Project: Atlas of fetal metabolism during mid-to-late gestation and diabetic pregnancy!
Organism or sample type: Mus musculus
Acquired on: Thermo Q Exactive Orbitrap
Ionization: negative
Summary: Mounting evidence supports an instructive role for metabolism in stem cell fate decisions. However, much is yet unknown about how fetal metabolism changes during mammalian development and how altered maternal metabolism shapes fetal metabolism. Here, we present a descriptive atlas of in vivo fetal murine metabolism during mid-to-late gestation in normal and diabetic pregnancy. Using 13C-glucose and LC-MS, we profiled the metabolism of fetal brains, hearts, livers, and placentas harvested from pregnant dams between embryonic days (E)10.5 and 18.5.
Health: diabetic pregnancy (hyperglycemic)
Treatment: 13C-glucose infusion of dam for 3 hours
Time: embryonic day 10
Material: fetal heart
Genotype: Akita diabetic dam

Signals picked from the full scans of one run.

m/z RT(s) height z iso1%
220.0019 440 9.0e4 - -
876.0879 440 8.4e4 - -
880.1464 440 8.4e4 - -
186.1119 440 8.4e4 - -
182.0442 440 6.6e4 - -
194.0442 440 5.9e4 - -
90.0171 440 4.7e4 - -
125.0027 443 4.8e5 - -
749.0772 443 3.9e5 1 22
874.0913 443 2.4e5 - -
201.8002 443 2.2e5 - -
163.9981 443 1.7e5 - -
999.1050 443 9.7e4 - -
228.0799 443 8.6e4 - -
136.0501 443 7.2e4 - -
102.0365 443 6.7e4 - -
171.1374 443 6.6e4 - -
106.9790 443 6.4e4 - -
73.0189 443 6.0e4 - -
316.1440 443 5.3e4 - -
371.1167 443 5.0e4 - -
698.0752 443 4.8e4 - -
231.0494 443 4.1e4 - -
119.0333 446 4.9e5 - -
123.9962 446 4.8e5 - -
118.0394 446 4.1e5 - -
71.0122 446 3.9e5 - -
124.0167 446 3.5e5 - -
105.0361 446 3.1e5 - -
124.0128 446 3.1e5 - -
180.0578 446 2.9e5 - -
124.0236 446 2.8e5 - -
74.0223 446 2.5e5 - -
123.0468 446 2.2e5 - -
309.0861 446 2.2e5 - -
181.0613 446 2.0e5 - -
182.0644 446 1.7e5 - -
114.0261 446 1.6e5 - -
368.1058 446 1.3e5 - -
102.0261 446 1.2e5 - -
309.1077 446 1.2e5 - -
369.1093 446 1.1e5 - -
120.0365 446 1.1e5 - -
197.0562 446 1.1e5 - -
250.0190 446 9.4e4 - -
312.0851 446 8.9e4 - -
350.0673 446 8.8e4 - -
145.0651 446 8.2e4 - -
248.0704 446 8.0e4 - -
646.0447 446 6.2e4 - -
72.0156 446 6.0e4 - -
376.1334 446 5.8e4 - -
163.0506 446 5.4e4 - -
233.0652 446 4.6e4 - -
222.0605 446 4.4e4 - -
312.0937 446 4.2e4 - -
191.0545 449 4.6e5 1 10
124.0145 449 3.2e5 - -
190.0128 449 2.7e5 - -
170.0441 449 2.4e5 - -
143.0332 449 2.4e5 - -
540.0509 449 2.1e5 - -
167.0639 449 2.1e5 - -
787.1129 449 2.0e5 1 37
349.0638 449 2.0e5 - -
146.0230 449 1.9e5 - -
145.0543 449 1.6e5 - -
270.0643 449 1.6e5 - -
95.9744 449 1.4e5 - -
209.0076 449 1.3e5 - -
145.0661 449 1.3e5 - -
115.0295 449 1.2e5 - -
351.0709 449 1.2e5 - -
276.0840 449 1.1e5 - -
206.0081 449 8.6e4 - -
202.0706 449 8.6e4 - -
195.0286 449 8.3e4 - -
184.0712 449 7.4e4 - -
112.0498 449 7.1e4 - -
912.1267 449 7.0e4 - -
411.0815 449 7.0e4 - -
721.0964 449 6.4e4 - -
596.0821 449 6.2e4 - -
361.0904 449 6.2e4 - -
366.1068 449 6.2e4 - -
144.0366 449 6.1e4 - -
526.1160 449 6.1e4 - -
375.1298 449 6.0e4 - -
359.1178 449 6.0e4 - -
164.0539 449 5.7e4 - -
103.0294 449 5.2e4 - -
122.0433 449 4.8e4 - -
667.1159 449 4.6e4 - -
173.0438 452 3.4e5 - -
146.0573 452 1.4e5 - -
242.0503 452 1.3e5 - -
165.0095 452 1.2e5 - -
521.0308 452 1.2e5 - -
203.0545 452 1.1e5 - -
182.9538 452 8.9e4 - -
167.0420 452 8.8e4 - -
110.0066 452 8.3e4 - -
216.0291 452 6.9e4 - -
436.1105 452 6.8e4 - -
125.0338 452 6.6e4 - -
291.1294 452 6.5e4 - -
111.0183 452 6.2e4 - -
121.0392 452 4.8e4 - -
113.0591 452 3.9e4 - -
317.1280 455 5.0e5 - -
294.0943 455 4.7e5 - -
328.1336 455 2.8e5 1 35
335.0934 455 2.7e5 1 12
114.0180 455 2.1e5 - -
279.0757 455 2.1e5 - -
292.0573 455 2.0e5 - -
164.9944 455 1.6e5 - -
314.1182 455 1.5e5 - -
291.0845 455 1.4e5 - -
165.0116 455 1.4e5 - -
266.0868 455 1.3e5 - -
330.1403 455 1.2e5 - -
173.0340 455 1.1e5 - -
272.1070 455 9.0e4 - -
365.1357 455 7.9e4 - -
286.9766 455 7.6e4 - -
316.1246 455 6.9e4 - -
95.0234 455 5.7e4 - -
153.0176 455 5.5e4 - -
267.0901 455 5.3e4 - -
121.0133 455 5.0e4 - -
253.0555 455 3.7e4 - -
255.0078 458 2.3e5 - -
321.1286 458 1.8e5 - -
143.1060 458 1.3e5 - -
293.0975 458 1.3e5 - -
569.1836 458 1.2e5 - -
257.1018 458 1.1e5 - -
145.0395 458 1.1e5 - -
299.1176 458 1.0e5 - -
471.1024 458 9.7e4 - -
278.0413 458 9.6e4 - -
342.0956 458 9.5e4 - -
196.0273 458 9.2e4 - -
182.9710 458 8.4e4 - -
257.0767 458 8.2e4 - -
297.9710 458 8.2e4 - -
340.1439 458 7.7e4 - -
145.1066 458 7.6e4 - -
418.1116 458 7.5e4 - -
201.0390 458 6.9e4 - -
245.0764 458 6.1e4 - -
202.1181 458 5.1e4 - -
214.0130 458 4.8e4 - -
217.0240 458 3.4e4 - -
193.0338 462 2.9e5 - -
217.0814 462 2.8e5 - -
175.0595 462 2.7e5 - -
221.0755 462 2.3e5 - -
115.0383 462 1.5e5 - -
411.0723 462 1.3e5 - -
377.0839 462 1.3e5 - -
334.1239 462 1.2e5 - -
165.0419 462 1.0e5 - -
417.0928 462 9.9e4 - -
295.0921 462 9.2e4 - -
343.0799 462 8.2e4 - -
267.0709 462 6.6e4 - -
236.0220 462 5.6e4 - -
137.0339 462 4.4e4 - -
184.9665 462 4.3e4 - -
199.8034 465 5.1e5 - -
307.1132 465 2.3e5 - -
444.1699 465 2.3e5 - -
150.0571 465 2.0e5 - -
324.0919 465 1.8e5 - -
264.1077 465 1.6e5 - -
308.0710 465 1.6e5 - -
328.0566 465 7.7e4 - -
284.0972 465 7.4e4 - -
171.0283 465 7.0e4 - -
233.0189 465 5.8e4 - -
344.0042 465 5.5e4 - -
210.0392 465 4.5e4 - -
273.1331 465 4.4e4 - -
218.0078 465 3.9e4 - -
231.0495 465 3.5e4 - -
308.0407 465 3.2e4 - -
219.0861 465 3.0e4 - -
111.0071 468 3.9e5 - -
168.0228 468 3.5e5 - -
173.0075 468 2.9e5 1 13
326.1075 468 1.8e5 - -
332.1280 468 1.4e5 - -
144.0047 468 1.2e5 - -
327.1110 468 1.1e5 - -
328.1144 468 1.1e5 - -
152.5329 468 1.0e5 - -
307.0717 468 9.0e4 - -
136.0388 468 7.1e4 - -
302.0976 468 6.9e4 - -
155.0331 468 6.8e4 - -
112.0104 468 6.8e4 - -
290.1175 468 5.5e4 - -
290.0614 468 5.5e4 - -
329.1209 468 4.5e4 - -
183.0027 468 4.2e4 - -
320.0096 468 3.9e4 - -
205.0240 468 2.5e4 - -
469.1236 471 2.1e5 1 37
180.0285 471 1.8e5 - -
475.1439 471 1.4e5 - -
488.1594 471 1.1e5 1 37
446.0729 471 7.9e4 - -
181.0239 471 6.6e4 - -
217.0127 471 6.1e4 - -
148.0563 471 5.8e4 - -
489.1405 471 5.8e4 - -
139.0053 471 4.9e4 - -
99.0434 471 4.5e4 - -
329.0286 471 4.5e4 - -
212.0184 471 4.2e4 - -
302.0535 471 4.2e4 - -
110.0231 471 4.0e4 - -
231.0036 471 3.1e4 - -
139.0384 471 2.8e4 - -
146.0253 474 2.8e5 - -
146.0395 474 2.6e5 - -
204.0498 474 2.1e5 - -
147.0413 474 1.8e5 - -
152.0004 474 1.6e5 - -
146.0908 474 1.6e5 - -
107.0437 474 1.5e5 - -
243.0609 474 1.2e5 - -
146.0684 474 1.1e5 - -
148.0447 474 1.1e5 - -
95.9785 474 8.9e4 - -
76.9684 474 8.5e4 - -
397.1123 474 8.0e4 - -
186.0390 474 7.8e4 - -
182.9543 474 7.8e4 - -
287.0998 474 7.6e4 - -
294.1007 474 7.5e4 - -
106.0403 474 7.5e4 - -
235.0445 474 6.0e4 - -
96.9566 474 5.3e4 - -
190.0343 474 5.1e4 - -
96.9707 474 4.6e4 - -
240.0498 474 4.4e4 - -
148.0459 474 4.3e4 - -
318.0895 474 4.3e4 - -
157.0854 474 4.2e4 - -
472.1338 474 3.9e4 - -
498.1451 474 3.7e4 - -
158.9918 474 3.6e4 - -
242.0785 474 3.5e4 - -
245.0549 474 3.5e4 - -
169.0294 474 3.4e4 - -
222.0030 474 3.2e4 - -
107.0485 474 2.7e4 - -
303.1206 474 2.5e4 - -
220.1454 474 2.3e4 - -
122.9836 477 5.0e5 - -
134.0347 477 4.4e5 - -
130.0403 477 4.3e5 - -
129.0369 477 4.3e5 - -
103.0577 477 3.7e5 - -
152.0101 477 2.6e5 - -
225.0631 477 2.4e5 - -
168.0414 477 2.4e5 - -
280.2632 477 2.3e5 - -
258.0372 477 2.3e5 1 27
331.1168 477 2.0e5 1 27
485.2799 477 1.9e5 - -
104.0611 477 1.5e5 - -
427.1229 477 1.4e5 - -
280.0343 477 1.2e5 - -
135.0379 477 1.2e5 - -
315.0793 477 1.2e5 - -
228.0627 477 1.0e5 - -
441.1020 477 9.8e4 - -
200.0677 477 9.7e4 - -
200.0548 477 9.7e4 - -
247.0921 477 9.2e4 - -
295.1040 477 8.9e4 - -
317.0859 477 8.8e4 - -
95.9601 477 8.8e4 - -
365.1228 477 7.5e4 - -
188.9609 477 7.5e4 - -
260.0440 477 7.5e4 - -
301.1137 477 7.2e4 - -
659.2280 477 7.0e4 - -
351.0920 477 6.7e4 - -
476.1626 477 6.4e4 - -
316.0828 477 6.2e4 - -
357.1319 477 6.2e4 - -
182.9693 477 6.2e4 - -
660.2311 477 5.8e4 - -
199.0232 477 5.7e4 - -
661.2345 477 5.5e4 - -
302.0439 477 5.2e4 - -
98.9722 477 4.9e4 - -
478.1689 477 4.8e4 - -
226.0470 477 4.7e4 - -
311.1672 477 4.4e4 - -
180.9505 477 4.3e4 - -
477.1652 477 4.3e4 - -
72.0075 477 4.0e4 - -
127.0384 477 4.0e4 - -
325.1826 477 3.7e4 - -
349.1184 477 3.7e4 - -
170.0191 477 3.6e4 - -
238.1072 477 3.5e4 - -
220.0311 477 3.4e4 - -
249.0602 477 2.5e4 - -
228.2035 477 2.4e4 - -
74.0231 480 4.8e5 - -
297.0812 480 2.1e5 1 14
294.0498 480 2.0e5 - -
189.0389 480 1.5e5 - -
168.0262 480 1.4e5 - -
145.9963 480 1.1e5 - -
146.0320 480 8.0e4 - -
337.1266 480 6.1e4 - -
117.0540 480 5.7e4 - -
272.0877 480 5.1e4 - -
123.9004 480 4.9e4 - -
213.0154 480 4.7e4 - -
170.0327 480 4.7e4 - -
327.0917 480 3.8e4 - -
343.0893 480 3.4e4 - -
266.0533 480 3.4e4 - -
244.0217 480 3.2e4 - -
237.0901 480 3.0e4 - -
162.0292 480 2.6e4 - -
185.0552 480 2.5e4 - -
211.0232 483 3.0e5 - -
283.1035 483 1.3e5 - -
174.0640 483 1.1e5 - -
183.0281 483 8.1e4 - -
219.0495 483 6.2e4 - -
382.0988 483 4.7e4 - -
173.0913 483 4.6e4 - -
96.9580 483 4.1e4 - -
127.0019 483 4.0e4 - -
152.9940 483 4.0e4 - -
174.0523 483 3.7e4 - -
242.0656 483 2.7e4 - -
182.9457 483 2.6e4 - -
199.8034 487 5.0e5 - -
130.0493 487 3.5e5 1 8
114.0179 487 2.6e5 1 13
177.0492 487 2.5e5 - -
132.0115 487 1.6e5 - -
334.1239 487 1.5e5 - -
131.0809 487 1.4e5 - -
132.0231 487 1.2e5 - -
343.1255 487 1.1e5 - -
132.0330 487 1.0e5 - -
201.8004 487 9.8e4 - -
178.0527 487 9.6e4 - -
182.9872 487 7.4e4 - -
116.0053 487 7.1e4 - -
175.0362 487 7.1e4 - -
217.0339 487 6.0e4 - -
132.0687 487 5.6e4 - -
343.9930 487 4.8e4 - -
211.0340 487 3.9e4 - -
144.9738 487 3.8e4 - -
172.9564 487 3.4e4 - -
251.0760 487 3.2e4 - -
293.0184 487 2.9e4 - -
166.0275 490 2.3e5 - -
315.0944 490 2.1e5 1 31
247.0382 490 1.1e5 - -
301.0638 490 8.7e4 - -
321.0858 490 8.4e4 - -
303.0705 490 6.1e4 - -
89.0422 490 5.8e4 - -
337.0765 490 5.4e4 - -
182.0415 490 5.4e4 - -
93.0329 490 5.4e4 - -
236.0761 490 4.7e4 - -
96.0075 490 4.3e4 - -
357.1027 490 4.1e4 - -
117.0087 490 3.5e4 - -
381.2012 490 1.7e4 - -
287.0484 493 2.0e5 - -
300.0474 493 1.7e5 - -
154.0104 493 1.5e5 - -
243.0972 493 1.0e5 - -
289.0551 493 9.5e4 - -
343.1160 493 7.1e4 - -
167.0560 493 7.0e4 - -
131.9878 493 4.1e4 - -
323.0605 493 4.1e4 - -
474.1436 493 3.6e4 - -
374.0837 493 2.6e4 - -
184.9874 493 2.6e4 - -
85.0027 493 2.6e4 - -
